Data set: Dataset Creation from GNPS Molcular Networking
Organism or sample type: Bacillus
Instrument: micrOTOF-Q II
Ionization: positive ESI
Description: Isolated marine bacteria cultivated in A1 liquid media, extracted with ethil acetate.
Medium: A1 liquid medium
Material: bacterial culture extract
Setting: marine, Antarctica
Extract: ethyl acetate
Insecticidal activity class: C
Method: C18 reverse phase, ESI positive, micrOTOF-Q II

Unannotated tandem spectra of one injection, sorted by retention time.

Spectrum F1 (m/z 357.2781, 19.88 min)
357.2795 | 999
340.2779 | 218
107.0824 | 190
119.0847 | 125
95.0791 | 124
322.2524 | 91
133.0998 | 89
105.0708 | 86
339.2714 | 86
109.1009 | 81
275.2010 | 79
257.2199 | 63
121.0975 | 60
93.0633 | 51
144.0777 | 43
135.1251 | 42
91.0478 | 39
103.0551 | 38
289.2132 | 38
341.2695 | 38
296.2803 | 33
338.2754 | 31

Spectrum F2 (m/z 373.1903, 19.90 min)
331.1771 | 999
373.1862 | 683
357.2756 | 619
332.1860 | 251
144.0817 | 216
117.0666 | 174
91.0503 | 71
330.1750 | 53
358.2924 | 51
354.3259 | 51
115.0589 | 48

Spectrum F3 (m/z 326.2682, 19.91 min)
280.1442 | 999
281.1486 | 281

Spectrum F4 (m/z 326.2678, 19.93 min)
280.1443 | 999
281.1485 | 242
167.0653 | 61
140.0508 | 56

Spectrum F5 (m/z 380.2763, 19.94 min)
380.2766 | 999
362.2685 | 218
363.2578 | 73
269.1246 | 68
378.2744 | 41
364.2943 | 39
107.0796 | 37
306.2039 | 36
130.0623 | 33
133.1008 | 32
336.1805 | 32
347.2582 | 31
334.1475 | 30
351.1021 | 30
377.1666 | 30
105.0407 | 27
286.9318 | 27
317.1438 | 27
107.9667 | 26
307.2569 | 26
328.1273 | 25
276.1747 | 25

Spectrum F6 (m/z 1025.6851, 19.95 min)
1025.6833 | 999
328.1833 | 244
341.2491 | 222
323.2357 | 183
343.2845 | 100
454.3261 | 76
571.4091 | 66
455.3257 | 62
670.4814 | 61
324.2392 | 59
342.2444 | 59
436.3186 | 52
459.2862 | 49
329.1884 | 44
550.3912 | 43
456.3778 | 42
388.2409 | 40
567.3942 | 36
295.2399 | 34
553.3961 | 34
297.2046 | 32
782.4913 | 32

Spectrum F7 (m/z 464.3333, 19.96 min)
464.3334 | 999
110.1063 | 46
444.2898 | 43
348.1083 | 40
367.2895 | 39
399.0623 | 37
428.3185 | 35
138.1293 | 34
462.2328 | 34
263.1093 | 32
394.3025 | 32
389.2442 | 31
390.2022 | 31
111.9813 | 30
319.1059 | 30
395.2930 | 29
322.2036 | 29
343.1434 | 28
316.1870 | 28
120.0807 | 26
331.0960 | 26
107.0446 | 26

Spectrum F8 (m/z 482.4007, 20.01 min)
482.3973 | 999
380.3249 | 272
381.3361 | 152
315.3849 | 23
348.1082 | 23
382.3231 | 23
204.8684 | 21
319.1994 | 21
468.3660 | 21
98.0910 | 20
107.0810 | 20
328.2018 | 20
339.0945 | 20
389.2381 | 20
466.3329 | 19
284.1590 | 19
427.3309 | 19
336.0694 | 18
402.3052 | 18
462.3356 | 18
468.0224 | 18
95.0784 | 17

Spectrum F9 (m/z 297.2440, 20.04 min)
93.0706 | 999
280.1056 | 403
153.1304 | 361
266.0915 | 361
105.0719 | 336
280.2357 | 336
108.0727 | 327
119.0634 | 311
251.1131 | 302
104.0524 | 294
277.1276 | 277
295.1603 | 277
95.0818 | 260
121.0632 | 185
264.1016 | 151

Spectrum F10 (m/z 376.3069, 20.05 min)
109.1035 | 999
107.0845 | 961
135.1149 | 856
105.0710 | 799
91.0496 | 633
95.0823 | 626
108.0861 | 305
151.0957 | 299
121.0974 | 275
119.0811 | 222
111.0776 | 195
133.0942 | 195
97.0573 | 186
93.0638 | 143
94.0710 | 143
125.0980 | 128
110.1006 | 125
122.1012 | 125
96.0829 | 122
153.1262 | 108
136.1195 | 105
339.2519 | 99

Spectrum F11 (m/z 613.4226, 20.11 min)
369.2401 | 999
351.2295 | 564
352.2362 | 296
370.2410 | 229
482.3175 | 190
323.2285 | 188
483.3252 | 145
316.1116 | 137
464.3029 | 125
341.2321 | 121
371.2499 | 120
333.2160 | 108
465.3168 | 92
338.2023 | 88
356.2159 | 80
225.1439 | 74
532.3967 | 72
352.3523 | 71
397.2941 | 71
508.2523 | 70
596.3866 | 69
380.2238 | 66

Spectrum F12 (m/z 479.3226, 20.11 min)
299.2585 | 999
407.3007 | 479
463.2883 | 438
380.3357 | 369
477.1823 | 310
477.2567 | 276
105.0643 | 251
408.3104 | 241
341.2327 | 190
443.3484 | 179
109.1230 | 165
120.0772 | 165
267.1599 | 158
300.2653 | 155
384.3096 | 155
97.0953 | 148
216.9799 | 148
301.1611 | 148
317.2806 | 148
130.0329 | 145
271.0279 | 145
282.2451 | 145

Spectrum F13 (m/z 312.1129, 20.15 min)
312.1131 | 999
140.0436 | 192
167.0637 | 87
146.0979 | 47
280.1173 | 46
96.0808 | 38
119.0709 | 38
265.1845 | 38
309.9019 | 38
149.0739 | 36
294.2148 | 35
279.0985 | 34
208.0736 | 33
212.9875 | 32
253.1036 | 32
113.0320 | 30
111.0489 | 28
133.0428 | 28
88.0740 | 27
161.1156 | 27
297.2404 | 27
310.2070 | 23

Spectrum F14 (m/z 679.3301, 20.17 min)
679.3322 | 999
380.2726 | 188
615.3497 | 131
394.2671 | 80
565.5485 | 74
389.2442 | 73
402.2620 | 73
664.7977 | 71
378.2455 | 70
467.1749 | 70
383.1282 | 68
112.0868 | 67
677.4450 | 65
321.3219 | 64
260.0190 | 62
325.2349 | 61
338.1019 | 61
333.1194 | 57
395.1555 | 57
459.3338 | 57
339.2823 | 55
663.2934 | 55

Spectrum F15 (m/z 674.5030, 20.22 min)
674.4999 | 999
657.4709 | 256
658.4714 | 222
615.3607 | 179
117.0943 | 167
316.1122 | 148
312.1209 | 136
291.2095 | 134
465.3448 | 125
402.2668 | 119
313.1058 | 114
254.0820 | 85
309.2010 | 72
133.0704 | 68
428.2717 | 68
655.4030 | 67
387.2240 | 64
298.1075 | 63
406.1483 | 63
404.3129 | 62
449.1983 | 60
432.2249 | 59

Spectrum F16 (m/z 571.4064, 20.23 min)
327.2278 | 999
341.2420 | 277
328.2302 | 177
299.2312 | 105
440.3071 | 103
309.2166 | 87
342.2440 | 62
313.2441 | 45

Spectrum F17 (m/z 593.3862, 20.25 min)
593.3859 | 999
367.2136 | 72
383.0949 | 50
321.1963 | 20
579.3167 | 16
381.2420 | 15
415.3047 | 15
350.1856 | 14
577.4355 | 13
324.1573 | 13
374.1692 | 13
480.3185 | 12
511.2079 | 12
325.0067 | 12
402.2437 | 11
144.0756 | 11
454.1671 | 11
421.2333 | 11
124.0962 | 11
306.1523 | 10
529.3464 | 10
381.3229 | 10

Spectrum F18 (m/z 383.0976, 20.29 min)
381.2607 | 999
383.0966 | 232

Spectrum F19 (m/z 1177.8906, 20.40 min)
357.2793 | 999
785.5930 | 756
786.5923 | 415
358.2833 | 384
787.5976 | 112
339.2681 | 67
375.2952 | 55
359.2813 | 50

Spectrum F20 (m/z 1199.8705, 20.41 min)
415.2804 | 999
807.5710 | 675
808.5773 | 315
416.2804 | 290
456.3074 | 193
809.5787 | 81
457.3093 | 57
433.2877 | 53
417.2917 | 48

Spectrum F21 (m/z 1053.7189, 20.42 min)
1053.7150 | 999
482.3609 | 352
351.2614 | 258
369.2725 | 170
663.3549 | 141
464.3443 | 130
326.2400 | 126
572.3558 | 110
465.3448 | 105
352.2675 | 92
483.3653 | 89
595.4453 | 87
370.2781 | 70
441.2693 | 67
371.3207 | 66
573.3622 | 59
346.1940 | 53
578.4153 | 52
664.3565 | 44
577.4218 | 41
807.5927 | 32
447.3191 | 31

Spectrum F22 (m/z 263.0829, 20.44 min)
140.0481 | 999
263.0828 | 781
167.0571 | 235
141.0507 | 130
185.0724 | 117
113.0380 | 92
158.0608 | 65
114.0312 | 60
166.0509 | 43
95.0041 | 41
168.0571 | 41

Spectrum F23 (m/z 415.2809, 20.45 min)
415.2841 | 999
413.2888 | 189
280.2310 | 172
357.2736 | 169
105.0683 | 167
339.2600 | 97
353.2892 | 97
398.3564 | 92
281.2266 | 90
299.2527 | 87
273.1878 | 84
130.0776 | 80
289.2182 | 80
302.0901 | 80
381.3127 | 76
162.0586 | 74
126.1151 | 71
363.2737 | 70
319.6712 | 68
352.0640 | 65
334.2817 | 62
132.0947 | 61

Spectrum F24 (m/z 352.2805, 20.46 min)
352.2807 | 999
308.2847 | 969
107.0912 | 535
101.0544 | 515
320.1512 | 494
95.0811 | 444
264.1238 | 444
292.0131 | 444
333.1925 | 444
297.2607 | 434
316.2471 | 383
121.0572 | 363
312.9946 | 343
260.1163 | 313
308.1069 | 293
349.8468 | 293
308.0070 | 272
315.1878 | 242
337.2297 | 242
190.9097 | 182
279.2463 | 182
349.3880 | 161

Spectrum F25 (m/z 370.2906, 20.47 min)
352.2824 | 999
353.2848 | 366
116.0701 | 362
354.3000 | 74
308.2975 | 69
306.2692 | 65
117.0688 | 47

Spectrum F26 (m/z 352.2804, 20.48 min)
116.0752 | 999
301.2466 | 883
277.2062 | 859
283.2480 | 662
78.9962 | 511
288.2191 | 500
313.2096 | 500
311.1588 | 488
98.0529 | 476
119.9516 | 476
259.2460 | 442
95.0723 | 430
140.0791 | 430
307.2275 | 407
105.0698 | 395
270.0522 | 395
331.1548 | 395
339.2708 | 395
350.3221 | 383
294.1252 | 372
308.2908 | 372
312.0992 | 372

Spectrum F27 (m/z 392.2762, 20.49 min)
392.2785 | 999
390.2364 | 40
373.1831 | 39
327.2328 | 33
281.0076 | 31
333.0933 | 29
373.2880 | 29
316.2017 | 29
317.2493 | 29
332.1637 | 29
358.0848 | 27
288.2391 | 26
293.0594 | 26
344.1584 | 26
309.1657 | 25
374.1940 | 25
245.1156 | 25
323.1115 | 25
351.2088 | 24
295.7837 | 22
357.2957 | 22
345.2004 | 20

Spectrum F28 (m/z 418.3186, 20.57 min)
302.0979 | 999
398.3709 | 894
399.3693 | 766
382.2833 | 461
113.0779 | 342
354.3118 | 276
95.0789 | 257
281.2376 | 257
416.3013 | 247
380.3661 | 228
389.2426 | 228
113.0164 | 224
301.0654 | 224
147.0272 | 214
163.0039 | 214
326.1634 | 214
400.3528 | 214
383.2756 | 209
398.1719 | 205
112.0856 | 195
403.2958 | 181
406.7694 | 181

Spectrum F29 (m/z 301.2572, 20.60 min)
283.2387 | 999
95.0798 | 303
284.2500 | 158
105.0686 | 149
93.0737 | 143
119.0843 | 137
131.0808 | 134
258.1402 | 128
114.9661 | 119
299.2218 | 119
171.1153 | 113
284.3335 | 107
285.8855 | 83
168.8913 | 74
183.1407 | 56
274.0176 | 48
117.9612 | 42

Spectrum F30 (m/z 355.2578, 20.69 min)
296.3023 | 999
265.1183 | 719
112.0133 | 622
353.1533 | 597
95.0892 | 560
108.0360 | 548
221.8991 | 548
302.2488 | 548
319.2437 | 536
339.0932 | 536
91.0463 | 487
337.2510 | 475
284.2463 | 463
317.0145 | 463
313.2395 | 451
256.1092 | 439
277.2179 | 439
283.2377 | 439
306.9269 | 439
312.0707 | 414
293.9541 | 402
303.1979 | 390

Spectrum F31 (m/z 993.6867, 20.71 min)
508.3361 | 999
509.3376 | 508
395.2464 | 113
510.3410 | 71
396.2578 | 67

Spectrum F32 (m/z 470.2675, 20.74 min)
339.1122 | 999
412.3196 | 871
415.3175 | 871
113.0382 | 813
411.3230 | 813
409.1419 | 756
426.1882 | 714
321.2107 | 699
438.1363 | 699
362.2682 | 685
109.0949 | 656
115.0514 | 656
467.3162 | 642
336.2091 | 628
380.2105 | 628
156.0671 | 614
261.0195 | 614
393.3248 | 614
399.3194 | 614
293.1964 | 599
416.2890 | 599
277.0408 | 571

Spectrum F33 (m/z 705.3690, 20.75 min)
705.3690 | 999
407.1219 | 92
592.5353 | 74
508.3250 | 72
393.2679 | 50
278.1305 | 44
261.1131 | 43
463.1470 | 43
646.3649 | 41
377.2776 | 40
392.2683 | 40
287.1755 | 38
293.1219 | 38
389.1172 | 37
702.4439 | 37
355.1239 | 33
508.1844 | 33
155.0695 | 32
687.4510 | 32
430.2654 | 32
372.0712 | 31
199.8191 | 29

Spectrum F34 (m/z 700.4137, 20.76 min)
317.2605 | 999
299.2614 | 406
127.0433 | 184
318.2739 | 161
503.3240 | 152
402.2540 | 129
300.2738 | 123
340.2779 | 115
700.4040 | 107
137.1363 | 102
319.2820 | 98
612.4251 | 82
425.1163 | 74
352.8902 | 73
388.2523 | 73
665.3641 | 73
372.1361 | 72
99.0359 | 69
429.2861 | 67
566.2497 | 67
307.2189 | 66
463.3339 | 63

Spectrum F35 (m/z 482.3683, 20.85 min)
465.3373 | 999
115.0681 | 625
302.1709 | 532
273.2021 | 453
418.2333 | 395
368.0271 | 345
116.0612 | 338
451.1982 | 338
108.0397 | 316
254.1011 | 316
296.1693 | 302
386.1357 | 302
423.3560 | 302
311.0289 | 295
338.1906 | 295
369.1520 | 295
397.2947 | 295
280.0899 | 288
291.0901 | 288
291.2145 | 288
281.1186 | 273
421.2332 | 273

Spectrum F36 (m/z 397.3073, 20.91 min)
395.3048 | 999
291.1903 | 972
136.0172 | 877
380.3256 | 837
123.0733 | 769
381.2510 | 769
106.0687 | 702
105.0575 | 648
109.0875 | 648
264.1533 | 634
278.2547 | 634
281.1259 | 621
363.2487 | 607
308.1521 | 594
279.0891 | 567
298.0068 | 567
328.2603 | 567
283.3011 | 513
284.1218 | 500
267.2042 | 486
289.0505 | 473
323.1692 | 459

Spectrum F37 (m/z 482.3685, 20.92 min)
465.3295 | 999
157.1189 | 689
303.2321 | 441
482.3748 | 380
466.3351 | 324
117.0890 | 305
106.0650 | 253
329.9126 | 225
340.9431 | 211
256.0654 | 202
410.3293 | 202
301.1426 | 197
327.2534 | 197
433.3976 | 197
419.2170 | 192
423.3110 | 188
274.2163 | 183
306.1266 | 178
309.2141 | 178
409.2839 | 178
445.3484 | 178
267.2242 | 174

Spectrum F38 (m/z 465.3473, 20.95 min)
350.2251 | 999
381.2364 | 759
141.0694 | 679
98.0527 | 653
415.3055 | 626
380.2618 | 613
385.1835 | 599
105.0686 | 586
355.2310 | 586
363.1625 | 586
399.0662 | 586
258.1133 | 573
92.0476 | 559
121.0828 | 559
256.1027 | 559
275.0930 | 559
348.1301 | 559
422.0736 | 559
299.1226 | 546
463.1425 | 546
463.4132 | 546
270.0524 | 533

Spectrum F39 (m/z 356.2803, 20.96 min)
322.2366 | 999
340.2898 | 949
267.2419 | 333
311.2983 | 328
291.1096 | 294
145.0614 | 283
104.0139 | 278
221.1414 | 266
280.2827 | 266
130.0567 | 261
310.2448 | 255
323.2306 | 255
297.0215 | 244
337.1752 | 244
268.0654 | 239
95.0807 | 233
112.0699 | 233
301.1211 | 233
354.1569 | 233
354.3812 | 216
108.0431 | 211
319.1946 | 200

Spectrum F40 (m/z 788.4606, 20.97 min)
508.3217 | 999
447.3353 | 918
530.2997 | 856
566.2866 | 846
788.4666 | 622
395.2470 | 612
310.6779 | 591
373.1623 | 591
355.2571 | 571
445.3087 | 520
296.1665 | 510
705.4513 | 500
349.1299 | 479
270.0677 | 469
407.2907 | 469
433.1336 | 469
457.3109 | 459
482.1921 | 449
663.2637 | 449
339.2069 | 428
479.2358 | 428
531.3210 | 428

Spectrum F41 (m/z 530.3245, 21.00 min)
355.2582 | 999
435.3539 | 645
459.3048 | 614
105.0794 | 590
107.9624 | 527
356.2517 | 511
281.1497 | 480
445.3234 | 472
496.3909 | 401
340.0659 | 386
342.1799 | 386
364.1881 | 378
513.1992 | 378
275.1877 | 362
307.1390 | 362
470.2124 | 362
109.0977 | 354
267.0539 | 346
483.2640 | 338
412.1607 | 330
487.2728 | 330
293.1205 | 323

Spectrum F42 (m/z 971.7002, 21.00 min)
486.3514 | 999
487.3590 | 746
508.3296 | 442
356.2655 | 346
355.2583 | 269
488.3482 | 171
509.3201 | 153
546.2985 | 101
764.4401 | 96
353.2594 | 85
366.1255 | 83
532.3100 | 81
714.3329 | 79
462.1886 | 78
632.2579 | 78
729.8044 | 78
335.1427 | 72
395.2743 | 72
413.9427 | 72
798.5466 | 72
336.1438 | 70
453.3178 | 69

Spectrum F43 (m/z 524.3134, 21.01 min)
464.3145 | 999
522.3840 | 927
303.1271 | 828
294.1641 | 728
347.1725 | 728
325.1333 | 713
449.1809 | 685
120.0851 | 671
289.1217 | 657
300.1595 | 642
374.3221 | 628
493.1749 | 614
287.1197 | 599
326.0100 | 599
478.2296 | 599
397.2557 | 585
424.1764 | 557
509.0127 | 557
302.1098 | 542
425.1955 | 542
433.3016 | 542
434.2171 | 542

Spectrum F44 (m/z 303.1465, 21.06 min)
286.1977 | 999
104.0499 | 704
109.1000 | 606
120.0880 | 557
121.1003 | 540
301.1778 | 524
91.0514 | 475
287.2090 | 442
270.1904 | 426
301.0869 | 410
245.0246 | 279
269.0502 | 246
122.0562 | 197
112.1392 | 147

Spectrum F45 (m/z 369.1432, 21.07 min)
335.1405 | 999
336.1360 | 430
335.2978 | 283
310.3013 | 280
354.2651 | 245
367.2403 | 185
352.2595 | 161
111.0408 | 157
334.1425 | 150
333.2495 | 147
351.2502 | 143
340.2960 | 140
350.2389 | 136
323.3371 | 129
324.3252 | 129
270.1137 | 126
281.1701 | 126
283.2438 | 119
353.2014 | 119
282.1712 | 108
296.2390 | 105
329.0634 | 105

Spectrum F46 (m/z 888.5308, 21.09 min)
383.3321 | 999
384.3376 | 956
309.1199 | 919
508.3397 | 542
471.1538 | 354
473.1920 | 354
100.0812 | 344
453.5078 | 311
401.3675 | 295
568.5625 | 258
146.0654 | 247
148.0665 | 242
508.4953 | 236
257.0959 | 215
346.1277 | 215
476.1803 | 215
674.1348 | 210
406.1435 | 204
311.1631 | 199
506.3107 | 199
552.2990 | 199
646.3532 | 199

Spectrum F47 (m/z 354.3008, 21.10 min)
354.3015 | 999
320.2855 | 766
308.8941 | 655
122.0936 | 577
308.2898 | 555
338.2382 | 533
310.2814 | 511
268.1988 | 466
315.1735 | 466
320.1219 | 466
254.1487 | 455
293.1330 | 411
336.2039 | 411
352.2450 | 411
295.1311 | 400
308.1824 | 400
324.9434 | 377
283.2256 | 322
307.2319 | 322
132.1380 | 278
272.2016 | 255
114.9461 | 233

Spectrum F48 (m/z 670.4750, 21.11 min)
344.2518 | 999
313.2675 | 986
327.2282 | 838
440.3083 | 736
441.3161 | 638
553.3995 | 624
331.2772 | 579
314.2769 | 398
459.3482 | 381
554.3944 | 250
423.3137 | 233
129.0694 | 210
457.3157 | 207
652.4816 | 191
345.2627 | 168
624.2639 | 164
101.0661 | 161
222.7702 | 161
275.2062 | 161
637.4532 | 161
276.1479 | 158
427.0912 | 158

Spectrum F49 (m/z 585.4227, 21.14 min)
341.2424 | 999
342.2450 | 198
454.3256 | 117
323.2366 | 108
313.2490 | 67
324.2258 | 40

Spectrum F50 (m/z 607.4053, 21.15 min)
607.4026 | 999
381.2338 | 137
382.2388 | 34
335.2294 | 29
364.2024 | 22
494.3326 | 22
448.2989 | 12
123.0468 | 11
152.0325 | 8
336.2161 | 7
363.2331 | 7
605.6937 | 7
365.2223 | 6
605.4062 | 6
337.2250 | 6
276.0101 | 6
282.1495 | 6
327.1507 | 6
591.9608 | 6

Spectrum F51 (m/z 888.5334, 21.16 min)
384.3273 | 999
383.3220 | 988
309.1113 | 716
366.3297 | 615
365.3214 | 391
310.1172 | 298
276.9738 | 242
607.4007 | 198
129.0853 | 186
312.1203 | 175
313.2685 | 175
874.7651 | 175
311.1223 | 171
368.3128 | 171
386.3519 | 160
288.0851 | 157
401.1566 | 157
473.2191 | 157
355.1164 | 153
486.3290 | 153
605.3027 | 153
331.2650 | 142

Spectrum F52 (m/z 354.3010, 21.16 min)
308.2944 | 999
240.0928 | 500
115.0296 | 450
288.0696 | 440
97.0112 | 400
299.1413 | 400
321.1789 | 390
352.2213 | 380
309.1987 | 360
278.2119 | 350
282.1064 | 350
106.0620 | 320
116.0557 | 300
338.2113 | 300
111.0583 | 290
292.0164 | 290
322.1176 | 290
338.2888 | 290
352.3085 | 290
310.0888 | 230
264.9250 | 190
281.7042 | 150

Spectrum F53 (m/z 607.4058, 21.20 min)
607.4036 | 999
381.2381 | 107
382.2394 | 31
494.3194 | 22
363.2217 | 15
364.2158 | 14
448.3091 | 13
336.2225 | 13
335.2296 | 12
605.5563 | 6
124.0389 | 6
493.3204 | 5

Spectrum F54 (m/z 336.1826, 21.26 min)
108.0369 | 999
95.0783 | 700
271.1646 | 661
101.0017 | 623
334.1681 | 558
321.2658 | 532
296.1031 | 480
299.1898 | 480
135.1209 | 428
306.2826 | 350
289.1566 | 337
319.1788 | 337
309.1999 | 298
64.9470 | 272
319.3046 | 233
272.9924 | 220
152.1887 | 182
291.0343 | 156
318.8979 | 156
71.0549 | 78
333.3645 | 78

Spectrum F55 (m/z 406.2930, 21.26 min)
406.2900 | 999
120.0803 | 282
388.2881 | 169
342.2715 | 86
121.0835 | 85
103.0507 | 83
107.0501 | 64
389.3036 | 59
285.0371 | 42
387.1891 | 40
335.1669 | 39
355.2454 | 39
359.2758 | 39
119.0846 | 38
283.2483 | 38
354.0162 | 38
111.0399 | 35
116.0645 | 35
373.2760 | 35
404.2053 | 34
281.1419 | 33
325.2467 | 32

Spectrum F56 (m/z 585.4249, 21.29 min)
341.2434 | 999
342.2469 | 187
454.3273 | 112
323.2322 | 104
313.2498 | 85

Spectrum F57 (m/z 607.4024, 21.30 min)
607.4032 | 999
381.2345 | 117
335.2306 | 21
382.2406 | 18
364.2170 | 18
494.3162 | 17
448.3222 | 11
124.0336 | 10
336.2122 | 9
365.2085 | 8
363.2228 | 8
495.3191 | 7
323.1673 | 6
605.5172 | 6
437.2309 | 5

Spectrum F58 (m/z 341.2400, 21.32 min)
339.2546 | 999
105.0680 | 320
93.0261 | 200
103.0470 | 188
97.0974 | 180
108.0785 | 172
302.1082 | 168
121.0897 | 164
107.0842 | 160
280.2500 | 160
306.1053 | 160
321.1445 | 160
279.0404 | 144
283.1940 | 132
104.0599 | 108
298.0339 | 108
319.0563 | 104
175.8663 | 96
260.9949 | 96
119.1055 | 84
116.9946 | 68
289.1961 | 68

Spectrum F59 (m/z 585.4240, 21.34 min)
341.2437 | 999
342.2476 | 197
313.2485 | 103
454.3303 | 100
323.2338 | 94

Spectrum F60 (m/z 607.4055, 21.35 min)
607.4045 | 999
381.2343 | 116
336.2238 | 28
382.2386 | 22
494.3221 | 21
335.2334 | 21
495.3258 | 18
364.2039 | 17
363.2300 | 15
605.5485 | 11
493.3280 | 10
365.2313 | 9
448.3093 | 8
124.0375 | 8
390.2843 | 7
323.1617 | 7
605.3328 | 7
306.1273 | 7
516.4328 | 6
590.2926 | 6
324.1523 | 6
130.0604 | 5
